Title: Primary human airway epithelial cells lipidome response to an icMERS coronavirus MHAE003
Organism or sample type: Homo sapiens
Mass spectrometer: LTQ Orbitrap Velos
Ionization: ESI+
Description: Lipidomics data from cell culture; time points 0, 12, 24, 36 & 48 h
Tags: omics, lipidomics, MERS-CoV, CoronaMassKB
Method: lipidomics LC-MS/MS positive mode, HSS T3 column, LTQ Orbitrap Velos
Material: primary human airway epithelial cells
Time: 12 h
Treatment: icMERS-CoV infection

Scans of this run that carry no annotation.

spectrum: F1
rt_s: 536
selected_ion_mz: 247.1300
peak_mz: [201.244, 229.260, 219.198, 205.174, 203.226, 177.153, 189.239, 149.158, 191.227]
ab: [100.00, 57.32, 52.73, 32.57, 14.18, 13.78, 6.84, 5.71, 5.08]

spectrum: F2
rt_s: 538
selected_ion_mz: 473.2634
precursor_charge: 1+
peak_mz: [374.327, 455.374, 441.373, 417.306, 253.134, 265.222, 415.441, 456.410, 413.220, 409.348, 454.477, 427.475, 221.156, 397.413, 353.418, 375.334, 267.134, 283.302]
ab: [100.00, 73.54, 43.31, 32.52, 30.69, 30.62, 30.57, 27.12, 21.08, 17.83, 17.14, 17.02, 16.09, 10.42, 10.41, 10.24, 9.34, 8.65]

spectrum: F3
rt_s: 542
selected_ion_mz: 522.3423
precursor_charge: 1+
peak_mz: [477.438, 209.158, 504.527, 505.443, 459.477, 513.915, 464.491, 209.853, 490.535, 462.553, 503.574]
ab: [100.00, 43.46, 21.24, 11.76, 9.12, 6.91, 6.87, 6.63, 4.75, 4.24, 4.11]

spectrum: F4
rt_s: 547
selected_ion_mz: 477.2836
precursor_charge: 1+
peak_mz: [209.145, 376.449, 459.410, 377.371, 390.376, 460.473, 445.380, 432.427, 419.447, 458.497, 378.446, 309.287, 365.431, 403.344, 431.400]
ab: [100.00, 25.68, 23.85, 21.85, 16.81, 12.61, 11.68, 11.14, 8.48, 7.67, 7.46, 6.08, 4.33, 4.32, 4.11]

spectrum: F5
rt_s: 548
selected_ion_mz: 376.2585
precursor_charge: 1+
peak_mz: [358.431, 293.343, 302.349, 341.138, 187.202, 303.239]
ab: [100.00, 55.34, 34.13, 8.78, 7.24, 4.66]

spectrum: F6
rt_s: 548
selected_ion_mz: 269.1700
peak_mz: [195.137, 269.172, 251.200, 193.158, 213.067, 237.148, 135.080, 109.101, 137.096, 191.143, 139.075, 151.147, 123.116, 149.132]
ab: [100.00, 33.59, 12.38, 11.41, 10.35, 9.33, 7.73, 7.21, 7.14, 5.32, 4.27, 4.26, 4.19, 4.07]

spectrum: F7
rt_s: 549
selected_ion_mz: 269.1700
peak_mz: [237.284, 153.123, 251.948, 193.222, 167.188, 135.127, 137.133, 209.256, 181.172, 241.260, 194.149, 177.212, 125.141]
ab: [100.00, 37.21, 26.29, 23.67, 22.72, 18.26, 9.38, 8.50, 6.80, 6.09, 5.68, 5.30, 5.00]

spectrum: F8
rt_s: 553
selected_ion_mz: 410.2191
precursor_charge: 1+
peak_mz: [392.378, 391.418, 393.363, 156.155, 327.277, 298.334, 376.457, 309.313, 336.342, 377.414, 349.400, 138.033, 378.417, 364.365, 297.348, 350.333, 347.304, 326.346]
ab: [100.00, 62.84, 38.10, 25.60, 22.65, 22.31, 20.97, 18.23, 17.05, 14.59, 13.70, 13.50, 13.49, 12.19, 11.63, 11.40, 10.85, 10.10]

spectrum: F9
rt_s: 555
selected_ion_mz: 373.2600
peak_mz: [356.291, 355.369, 317.203, 359.369, 327.361, 356.942, 328.320, 289.323, 303.852, 300.200, 251.292, 255.218, 331.351, 247.210, 309.361, 299.324, 313.292]
ab: [100.00, 87.79, 17.28, 16.41, 15.28, 10.48, 9.20, 8.71, 8.20, 7.50, 7.04, 6.34, 5.60, 5.11, 5.05, 4.74, 4.43]

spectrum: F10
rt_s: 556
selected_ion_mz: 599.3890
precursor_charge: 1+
peak_mz: [467.487, 216.179, 298.250, 385.361, 416.356, 210.259, 302.240, 138.161, 581.509, 538.516, 567.503, 184.206, 224.216, 424.486]
ab: [100.00, 73.78, 61.62, 54.05, 47.14, 43.68, 35.45, 13.45, 12.40, 8.34, 6.90, 5.39, 4.17, 4.02]

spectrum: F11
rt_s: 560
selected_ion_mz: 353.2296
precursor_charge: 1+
peak_mz: [335.371, 307.335, 321.265, 293.315, 334.739, 237.263, 336.371, 123.142, 251.314, 137.052, 253.296, 231.247, 209.198, 177.124, 149.191, 181.169, 309.328]
ab: [100.00, 24.77, 24.56, 21.36, 12.56, 9.97, 8.89, 8.28, 6.75, 6.69, 6.62, 5.10, 5.04, 4.61, 4.25, 4.09, 4.03]

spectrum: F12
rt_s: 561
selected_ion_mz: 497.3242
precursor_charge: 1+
peak_mz: [410.219, 116.107, 123.041]
ab: [100.00, 10.42, 4.29]

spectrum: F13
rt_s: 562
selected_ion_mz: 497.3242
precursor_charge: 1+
peak_mz: [410.338, 479.499, 480.514, 439.437, 437.287, 465.452, 451.436, 440.363]
ab: [100.00, 29.17, 16.78, 15.67, 7.25, 7.03, 4.61, 4.33]

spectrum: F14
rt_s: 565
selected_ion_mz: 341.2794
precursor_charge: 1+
peak_mz: [132.088, 310.025, 323.335, 267.322, 284.202, 285.319, 297.359, 311.137, 219.196]
ab: [100.00, 43.63, 36.08, 8.00, 6.23, 5.48, 5.15, 4.87, 4.21]

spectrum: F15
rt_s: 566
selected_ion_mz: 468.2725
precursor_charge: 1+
peak_mz: [450.499, 451.454, 410.410, 449.545, 408.466, 411.438, 405.484, 436.530, 393.478, 409.481, 365.386, 432.717, 349.183, 424.418, 421.667, 387.477, 377.440, 459.360]
ab: [100.00, 95.33, 85.59, 67.49, 34.60, 29.65, 23.91, 20.96, 19.12, 18.95, 18.37, 17.06, 16.17, 14.29, 14.09, 13.79, 13.01, 12.41]

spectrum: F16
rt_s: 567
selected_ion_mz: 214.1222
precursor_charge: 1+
peak_mz: [158.167, 155.070, 170.186, 185.179, 115.097, 182.909, 142.151, 81.033, 169.110]
ab: [100.00, 26.37, 25.24, 12.54, 9.22, 6.37, 6.05, 5.62, 4.61]

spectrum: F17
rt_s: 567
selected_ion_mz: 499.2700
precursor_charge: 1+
peak_mz: [412.385, 411.418, 482.423, 453.667, 441.494, 439.508, 480.795, 463.522, 467.405, 490.426, 410.500, 425.477, 455.420, 464.481, 466.672, 409.488, 397.467, 438.860]
ab: [100.00, 33.01, 30.96, 22.85, 20.93, 20.50, 17.96, 16.33, 14.09, 10.90, 10.34, 10.31, 9.74, 9.40, 7.26, 6.94, 6.63, 6.59]

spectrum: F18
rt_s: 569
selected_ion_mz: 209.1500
peak_mz: [153.082, 191.244, 123.138, 167.215, 149.162, 139.150, 153.848, 192.013]
ab: [100.00, 86.13, 37.87, 35.99, 17.82, 16.43, 12.63, 4.68]

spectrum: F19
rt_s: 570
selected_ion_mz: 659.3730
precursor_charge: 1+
peak_mz: [641.692, 627.491, 599.576, 642.701, 585.616, 393.202, 547.784, 583.362, 546.670, 601.620, 596.628, 651.190, 624.587, 527.538, 631.805, 520.594, 630.791, 640.972]
ab: [100.00, 84.33, 39.79, 29.86, 26.37, 25.32, 23.93, 22.11, 20.78, 20.56, 17.21, 17.16, 16.99, 16.83, 15.99, 15.87, 15.01, 13.87]

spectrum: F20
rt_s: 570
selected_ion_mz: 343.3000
peak_mz: [240.231]
ab: [100.00]

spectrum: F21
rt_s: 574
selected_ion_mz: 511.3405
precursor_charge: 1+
peak_mz: [412.383, 453.507, 410.401, 493.549, 494.562, 479.418, 411.374, 503.024, 451.552, 466.546, 448.464, 465.538, 413.364, 467.480, 475.434, 437.499, 435.357, 423.419]
ab: [100.00, 93.75, 66.85, 50.29, 29.44, 18.35, 16.82, 15.21, 14.45, 10.03, 8.86, 8.37, 8.31, 8.10, 7.91, 7.45, 6.73, 6.05]

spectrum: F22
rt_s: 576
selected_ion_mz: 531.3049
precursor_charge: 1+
peak_mz: [513.542, 471.526, 514.534, 499.398, 376.419, 473.499, 496.713, 156.179, 485.583, 468.437, 415.482, 387.343, 512.650, 455.472, 508.783, 441.491, 489.430, 431.526]
ab: [100.00, 71.78, 61.23, 53.27, 46.92, 39.75, 30.40, 29.47, 29.10, 27.22, 25.66, 21.90, 18.36, 17.81, 17.08, 16.97, 16.30, 15.54]

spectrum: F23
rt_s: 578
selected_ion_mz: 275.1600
peak_mz: [153.151, 257.238, 219.126, 247.275, 149.074, 215.233, 229.284, 233.295, 258.176, 231.160]
ab: [100.00, 40.89, 11.93, 10.55, 10.26, 8.29, 7.84, 7.60, 5.27, 4.40]

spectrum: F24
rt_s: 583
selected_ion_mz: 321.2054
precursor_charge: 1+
peak_mz: [245.254, 291.341, 303.352, 245.977, 289.323]
ab: [100.00, 10.68, 10.23, 9.92, 5.07]

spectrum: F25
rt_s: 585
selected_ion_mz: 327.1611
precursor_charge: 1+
peak_mz: [205.086, 309.148, 149.059, 177.054]
ab: [100.00, 32.96, 29.91, 9.09]

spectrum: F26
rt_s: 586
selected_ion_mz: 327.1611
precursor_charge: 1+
peak_mz: [205.123, 309.249, 149.101]
ab: [100.00, 29.59, 17.53]

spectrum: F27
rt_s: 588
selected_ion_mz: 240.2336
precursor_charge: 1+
peak_mz: [222.210, 223.232, 198.237, 194.217, 184.223]
ab: [100.00, 36.38, 10.28, 9.58, 5.93]

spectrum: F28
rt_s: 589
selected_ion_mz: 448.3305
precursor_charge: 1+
peak_mz: [392.109, 391.105, 336.046, 97.065, 200.020, 99.044, 335.043, 123.080]
ab: [100.00, 23.08, 7.04, 5.37, 5.00, 4.45, 4.22, 4.22]

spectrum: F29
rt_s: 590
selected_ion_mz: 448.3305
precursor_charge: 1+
peak_mz: [392.307, 430.387, 403.411, 431.304, 385.404, 391.293, 432.274, 388.393, 347.291, 369.200, 390.386, 113.102, 413.445, 404.467, 364.404, 99.113, 363.302, 346.428]
ab: [100.00, 58.25, 40.43, 36.23, 33.11, 30.86, 24.08, 14.37, 13.57, 11.98, 11.38, 9.23, 8.21, 6.90, 6.77, 6.67, 6.46, 6.09]

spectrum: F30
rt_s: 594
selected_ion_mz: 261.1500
peak_mz: [243.187, 185.199, 198.226, 197.234, 139.136, 243.866, 115.144, 233.234, 203.191, 205.200, 219.208, 126.167, 201.187, 217.176, 149.167]
ab: [100.00, 28.12, 22.39, 21.74, 18.07, 14.25, 9.93, 7.79, 7.31, 6.81, 6.29, 5.51, 5.40, 4.84, 4.48]

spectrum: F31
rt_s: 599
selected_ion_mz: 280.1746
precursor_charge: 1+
peak_mz: [263.297, 264.242, 245.292, 145.135, 146.179, 223.260, 221.210, 235.238, 207.185, 151.074, 225.264, 149.138, 239.283, 205.134, 165.167, 197.253, 249.271]
ab: [100.00, 25.83, 25.68, 12.87, 12.10, 11.41, 11.38, 9.06, 7.86, 5.81, 5.49, 5.11, 4.87, 4.78, 4.59, 4.29, 4.26]

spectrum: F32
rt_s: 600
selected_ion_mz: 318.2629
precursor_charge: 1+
peak_mz: [283.349, 258.237, 217.065, 189.083, 109.145, 235.256, 229.250, 273.343, 197.229, 192.857, 291.796, 209.090, 215.032, 170.046, 169.037, 256.231, 201.182, 179.090]
ab: [100.00, 72.46, 65.77, 64.50, 47.19, 41.16, 40.99, 40.19, 40.09, 39.58, 37.18, 30.13, 28.56, 27.88, 26.03, 25.10, 24.43, 22.75]

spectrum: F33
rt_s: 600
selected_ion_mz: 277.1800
peak_mz: [277.177, 193.049, 155.106, 149.059, 259.168, 191.106, 127.111, 247.166, 165.090, 219.137, 259.132, 135.080, 109.101, 163.072, 149.096, 137.096, 221.116, 259.205]
ab: [100.00, 85.35, 46.51, 26.86, 23.29, 20.86, 20.29, 19.06, 16.53, 12.82, 11.17, 9.83, 9.33, 8.42, 8.00, 7.21, 6.45, 5.77]

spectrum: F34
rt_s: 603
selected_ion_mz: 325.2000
peak_mz: [307.329, 137.138, 251.240, 306.342, 123.089, 295.326, 293.296, 267.307, 269.257, 139.185, 237.200, 127.146, 268.288, 177.221, 233.269, 159.133, 119.111, 198.983]
ab: [100.00, 22.71, 14.82, 14.73, 14.05, 11.59, 10.23, 10.20, 10.17, 7.61, 5.73, 5.47, 5.14, 4.80, 4.69, 4.67, 4.66, 4.65]

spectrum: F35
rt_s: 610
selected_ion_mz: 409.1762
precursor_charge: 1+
peak_mz: [391.480, 390.420, 392.442, 140.082, 377.430, 349.400, 363.429, 373.448, 306.364, 307.382, 351.377, 335.381, 321.361]
ab: [100.00, 31.71, 29.37, 19.02, 13.84, 12.52, 12.16, 11.58, 9.81, 9.13, 8.45, 5.09, 4.25]

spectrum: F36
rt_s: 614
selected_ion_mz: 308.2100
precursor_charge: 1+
peak_mz: [290.335, 291.306, 252.285, 212.246, 262.257, 234.180, 263.285, 271.207, 264.317, 192.193, 152.017, 136.032, 206.137, 253.188, 274.327]
ab: [100.00, 21.57, 16.64, 11.25, 10.14, 9.22, 8.48, 7.71, 7.11, 6.16, 5.62, 5.47, 5.40, 5.35, 4.10]

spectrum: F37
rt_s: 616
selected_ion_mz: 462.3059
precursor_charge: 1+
peak_mz: [445.313, 387.340, 404.470, 417.481, 399.403, 430.362, 403.399, 406.494, 443.516, 453.737, 416.314, 426.837, 388.418, 402.440, 374.380, 123.162, 391.460, 361.349]
ab: [100.00, 68.75, 19.01, 15.10, 12.16, 8.58, 8.25, 7.95, 7.42, 7.39, 7.37, 5.86, 5.85, 5.73, 5.61, 5.22, 4.88, 4.54]

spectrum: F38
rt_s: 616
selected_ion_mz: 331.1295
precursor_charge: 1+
peak_mz: [313.274, 275.122, 175.047, 231.244, 149.095, 209.240, 273.314, 285.286, 253.202, 314.245, 247.224, 299.130, 271.126, 295.343, 257.284, 181.140, 289.342, 227.204]
ab: [100.00, 89.40, 44.51, 37.38, 22.24, 20.73, 14.92, 12.49, 11.88, 11.83, 11.72, 11.44, 11.32, 11.24, 8.57, 7.92, 7.87, 7.07]

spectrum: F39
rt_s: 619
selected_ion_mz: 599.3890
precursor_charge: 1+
peak_mz: [499.501, 184.217, 216.183, 467.533, 302.364, 385.436, 459.480, 184.914, 581.518, 554.532, 216.940, 159.144, 196.238]
ab: [100.00, 60.74, 54.64, 37.57, 25.07, 23.45, 13.98, 10.36, 10.21, 9.39, 7.39, 4.73, 4.47]

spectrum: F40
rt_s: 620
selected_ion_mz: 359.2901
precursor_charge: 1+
peak_mz: [341.304, 283.255, 342.320, 299.301, 313.333, 301.328, 203.177, 303.320, 327.357]
ab: [100.00, 18.30, 12.76, 10.90, 7.58, 6.87, 5.60, 5.23, 5.04]

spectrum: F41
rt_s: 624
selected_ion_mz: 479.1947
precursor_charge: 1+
peak_mz: [423.237, 447.280, 461.409, 470.228, 367.085, 434.391, 421.403, 424.199]
ab: [100.00, 20.26, 20.24, 9.64, 6.84, 6.68, 5.22, 5.15]

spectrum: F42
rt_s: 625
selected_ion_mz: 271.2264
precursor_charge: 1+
peak_mz: [225.275, 215.248, 229.227, 213.224, 235.262, 211.256, 201.195, 187.100, 197.251, 195.226, 199.198, 241.262, 177.209, 175.217, 214.224, 221.237, 137.183, 212.215]
ab: [100.00, 87.84, 81.30, 70.61, 68.99, 56.69, 40.11, 38.70, 33.57, 28.61, 25.98, 17.04, 16.94, 16.76, 12.79, 12.47, 12.46, 9.62]

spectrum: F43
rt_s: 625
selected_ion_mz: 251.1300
peak_mz: [233.266, 149.178, 177.182, 167.201, 193.186, 205.232, 221.241]
ab: [100.00, 45.48, 13.83, 12.08, 10.97, 10.15, 6.85]

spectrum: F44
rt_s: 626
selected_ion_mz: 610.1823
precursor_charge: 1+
peak_mz: [355.069, 285.009, 221.083, 299.061, 239.094, 149.044, 281.050, 415.035, 400.983, 418.994, 167.055, 344.975]
ab: [100.00, 30.22, 24.19, 22.09, 16.77, 16.41, 12.79, 10.50, 10.13, 7.34, 5.40, 4.43]

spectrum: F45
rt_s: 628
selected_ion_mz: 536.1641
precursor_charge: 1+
peak_mz: [299.061, 281.050, 149.044, 415.035, 344.975, 167.055, 359.027, 221.084, 223.063, 341.017, 239.094]
ab: [100.00, 52.93, 45.58, 43.16, 22.01, 16.50, 16.38, 9.49, 8.86, 8.51, 5.24]

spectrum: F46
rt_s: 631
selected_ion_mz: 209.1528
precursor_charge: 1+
peak_mz: [167.209, 152.191, 192.039, 70.926, 182.237, 97.127, 86.017, 168.059, 165.980, 150.099]
ab: [100.00, 62.84, 35.23, 20.29, 12.85, 12.13, 9.89, 9.82, 9.77, 9.31]

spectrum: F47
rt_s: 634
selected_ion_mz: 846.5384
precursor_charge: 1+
peak_mz: [829.757, 199.171, 661.756, 828.809]
ab: [100.00, 14.95, 13.40, 5.35]

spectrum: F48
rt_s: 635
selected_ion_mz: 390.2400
peak_mz: [306.300, 372.377, 307.279, 289.282, 333.256, 334.305, 288.309, 371.412, 358.289, 362.398, 305.340]
ab: [100.00, 34.08, 17.48, 16.25, 10.93, 8.86, 8.50, 4.69, 4.67, 4.16, 4.12]

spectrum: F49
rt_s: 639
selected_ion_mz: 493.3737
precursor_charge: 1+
peak_mz: [392.381, 393.396, 394.379]
ab: [100.00, 19.07, 7.50]

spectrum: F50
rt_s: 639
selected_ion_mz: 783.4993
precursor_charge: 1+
peak_mz: [392.396, 374.433, 765.774]
ab: [100.00, 14.11, 11.96]

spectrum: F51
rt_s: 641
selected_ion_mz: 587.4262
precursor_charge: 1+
peak_mz: [196.230, 124.146, 392.384, 196.950, 195.156]
ab: [100.00, 21.55, 10.00, 4.90, 4.04]

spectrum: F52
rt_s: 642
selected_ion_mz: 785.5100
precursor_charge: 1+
peak_mz: [393.418, 392.383, 394.459, 768.856, 767.868, 753.729, 777.471, 750.159, 375.403, 725.479, 741.714, 503.154, 767.036, 740.651, 538.467, 700.446, 543.050, 631.811]
ab: [100.00, 54.30, 53.76, 53.76, 42.72, 39.06, 28.52, 22.66, 22.23, 20.91, 17.07, 13.43, 12.34, 11.43, 10.09, 9.92, 9.62, 9.44]

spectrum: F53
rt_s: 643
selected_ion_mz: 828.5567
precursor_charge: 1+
peak_mz: [741.789, 810.871, 643.773, 811.772, 796.621, 436.418, 743.609, 546.508, 793.868, 694.814, 712.226, 744.483, 727.811, 797.953, 770.823, 678.892, 611.188, 610.558]
ab: [100.00, 76.81, 47.92, 44.87, 31.05, 22.86, 18.97, 16.50, 16.16, 15.33, 15.32, 14.29, 14.25, 13.32, 12.72, 11.96, 11.79, 11.74]

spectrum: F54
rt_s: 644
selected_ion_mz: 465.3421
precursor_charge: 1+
peak_mz: [308.196, 392.253, 374.242]
ab: [100.00, 65.82, 46.85]

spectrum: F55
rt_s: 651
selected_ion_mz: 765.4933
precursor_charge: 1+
peak_mz: [374.409, 747.784, 392.396, 688.488, 748.607, 502.514, 733.609, 729.823, 488.534, 680.713, 753.981, 302.308, 689.650, 569.564, 705.529, 287.290, 501.398, 707.609]
ab: [100.00, 99.07, 80.81, 68.16, 37.28, 35.38, 34.40, 25.93, 25.44, 19.45, 16.32, 15.26, 14.09, 14.05, 13.59, 13.53, 13.09, 12.29]

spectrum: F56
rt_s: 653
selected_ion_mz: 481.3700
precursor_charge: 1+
peak_mz: [393.424, 394.422, 463.524, 462.463, 421.357]
ab: [100.00, 42.21, 8.92, 6.17, 5.74]

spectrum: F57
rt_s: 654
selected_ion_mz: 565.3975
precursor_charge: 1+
peak_mz: [392.458, 547.567, 156.160]
ab: [100.00, 65.67, 12.49]

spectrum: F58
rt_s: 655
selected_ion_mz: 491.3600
peak_mz: [308.196, 392.253, 100.112, 374.243]
ab: [100.00, 81.64, 78.76, 53.37]

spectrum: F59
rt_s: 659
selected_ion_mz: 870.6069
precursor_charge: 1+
peak_mz: [133.085, 277.215, 233.190, 177.111, 121.064, 165.090, 147.080, 117.090, 131.070, 278.221, 102.067, 175.097, 234.191, 134.088, 733.504, 168.042, 448.304, 408.328]
ab: [100.00, 30.35, 28.03, 24.94, 20.35, 13.48, 13.17, 12.23, 11.42, 10.93, 9.39, 8.81, 7.77, 7.56, 4.91, 4.91, 4.75, 4.65]

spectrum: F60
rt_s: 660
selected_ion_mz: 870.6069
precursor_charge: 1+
peak_mz: [861.932, 685.865, 852.812, 803.658, 805.614, 853.863, 806.302, 817.875, 839.729, 324.103, 251.856, 838.660, 783.672, 516.710, 346.027, 841.884, 228.742, 742.489]
ab: [100.00, 97.31, 48.17, 39.33, 32.08, 27.25, 24.55, 23.35, 20.07, 18.91, 17.07, 16.75, 15.82, 15.05, 14.62, 14.16, 14.03, 13.02]

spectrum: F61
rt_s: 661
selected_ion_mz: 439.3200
peak_mz: [394.259, 376.249, 310.201, 393.256, 309.199, 308.197, 375.246, 383.140]
ab: [100.00, 27.00, 20.07, 18.58, 17.53, 6.45, 6.45, 4.82]

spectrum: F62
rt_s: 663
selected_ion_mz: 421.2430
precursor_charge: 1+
peak_mz: [291.193, 376.259, 375.251, 235.118, 337.187, 236.126, 253.129, 149.059]
ab: [100.00, 85.64, 39.89, 11.89, 7.91, 7.55, 7.21, 4.67]

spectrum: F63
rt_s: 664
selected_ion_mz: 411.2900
peak_mz: [393.478, 351.254, 394.446, 379.395, 365.378, 353.424, 375.453, 233.269, 309.123, 369.421, 367.419, 267.292, 349.401, 310.306, 352.348, 293.350, 319.326, 355.321]
ab: [100.00, 26.37, 21.36, 20.21, 15.39, 13.67, 11.71, 11.36, 7.80, 7.76, 6.34, 5.89, 5.83, 5.28, 5.27, 5.24, 4.28, 4.03]

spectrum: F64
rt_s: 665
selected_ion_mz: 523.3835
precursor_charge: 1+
peak_mz: [132.101, 505.310, 392.383, 465.512, 491.366, 506.615, 463.489, 449.475, 393.327, 487.447, 253.284, 394.468, 447.462, 479.504, 467.464, 410.494]
ab: [100.00, 44.34, 23.22, 15.64, 12.89, 11.10, 7.71, 7.53, 6.40, 5.62, 5.45, 5.19, 5.10, 4.97, 4.30, 4.24]

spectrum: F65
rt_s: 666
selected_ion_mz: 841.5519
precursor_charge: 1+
peak_mz: [824.854, 823.857, 450.398, 656.814, 809.432, 806.859, 781.554, 756.389, 759.802, 542.650, 754.755, 453.450, 674.658, 783.632, 738.907, 208.096, 569.493, 779.583]
ab: [100.00, 27.64, 24.83, 24.60, 19.95, 10.48, 9.48, 9.12, 8.26, 7.53, 6.98, 6.55, 6.51, 5.91, 5.83, 5.55, 4.75, 4.66]

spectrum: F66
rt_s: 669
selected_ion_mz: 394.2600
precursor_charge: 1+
peak_mz: [310.202, 376.248, 309.199, 394.260, 308.196, 281.195, 208.115, 375.249]
ab: [100.00, 62.65, 49.83, 31.30, 16.38, 8.02, 4.37, 4.25]

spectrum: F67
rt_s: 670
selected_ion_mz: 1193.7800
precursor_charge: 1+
peak_mz: [1193.771, 1162.563, 1152.309, 859.679, 1108.795, 1105.042, 1148.402, 1107.052, 1047.648, 929.806, 1136.101, 967.891, 705.278, 1128.840, 1015.657, 588.556, 928.202, 671.698]
ab: [100.00, 50.20, 37.65, 33.91, 33.47, 31.76, 30.74, 30.03, 29.54, 27.10, 25.66, 23.80, 22.67, 20.42, 20.41, 20.34, 20.00, 19.18]

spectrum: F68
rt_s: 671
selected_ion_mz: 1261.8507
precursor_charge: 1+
peak_mz: [1201.518, 1162.743, 1218.206, 1033.286, 888.192, 942.074, 936.530, 934.047, 980.373, 1011.678, 1022.813, 1198.778, 927.800, 1121.467, 1256.625, 929.725, 1226.510, 618.694]
ab: [100.00, 67.01, 53.69, 52.40, 42.14, 41.23, 38.56, 37.65, 35.01, 34.85, 33.50, 31.38, 30.95, 30.84, 29.33, 28.26, 27.42, 26.29]

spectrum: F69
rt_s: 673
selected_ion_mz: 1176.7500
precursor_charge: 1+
peak_mz: [1159.327, 841.613, 1086.867, 544.758, 911.147, 505.371, 727.492, 1088.991, 1045.120, 920.848, 1059.075, 1156.969, 1160.105, 1036.814, 366.865, 1095.770, 925.511, 778.149]
ab: [100.00, 67.41, 49.43, 47.42, 42.40, 37.32, 36.75, 35.96, 33.93, 32.66, 32.44, 29.17, 27.71, 26.82, 26.47, 26.15, 25.93, 25.78]

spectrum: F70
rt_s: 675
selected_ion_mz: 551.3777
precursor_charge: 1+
peak_mz: [392.387, 533.517, 160.151, 142.168, 393.042]
ab: [100.00, 42.48, 11.38, 6.42, 6.32]

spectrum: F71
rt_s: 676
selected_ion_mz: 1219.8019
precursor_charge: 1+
peak_mz: [1169.139, 1119.444, 1175.984, 1191.116, 1161.472, 1187.716, 1210.755, 822.417, 1183.921, 943.725, 984.903, 1156.778, 1149.299, 1050.908, 936.147, 827.351, 1134.380, 1157.688]
ab: [100.00, 91.19, 90.05, 82.70, 81.16, 80.70, 73.55, 63.90, 53.91, 52.72, 48.20, 48.12, 45.41, 41.31, 36.68, 35.97, 33.98, 30.49]

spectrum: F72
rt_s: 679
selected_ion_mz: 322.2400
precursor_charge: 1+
peak_mz: [251.270, 221.245, 210.236, 259.002, 220.258, 223.224, 239.253, 279.075, 291.335, 265.288, 194.177, 280.202, 308.714, 207.249, 123.167, 148.018, 245.305, 306.288]
ab: [100.00, 57.57, 25.17, 18.58, 17.52, 15.83, 12.15, 11.98, 11.29, 10.55, 9.74, 9.36, 9.07, 8.55, 7.70, 7.53, 7.21, 6.96]

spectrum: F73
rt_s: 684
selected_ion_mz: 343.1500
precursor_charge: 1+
peak_mz: [221.148, 297.279, 298.365, 221.932, 325.342, 220.189]
ab: [100.00, 27.86, 23.07, 9.01, 7.92, 6.01]

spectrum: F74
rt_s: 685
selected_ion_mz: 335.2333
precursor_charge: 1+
peak_mz: [233.150, 149.059, 303.229, 123.080, 289.216, 317.210, 153.127, 109.101, 221.150]
ab: [100.00, 46.66, 25.37, 17.76, 10.77, 8.91, 6.24, 5.92, 4.34]
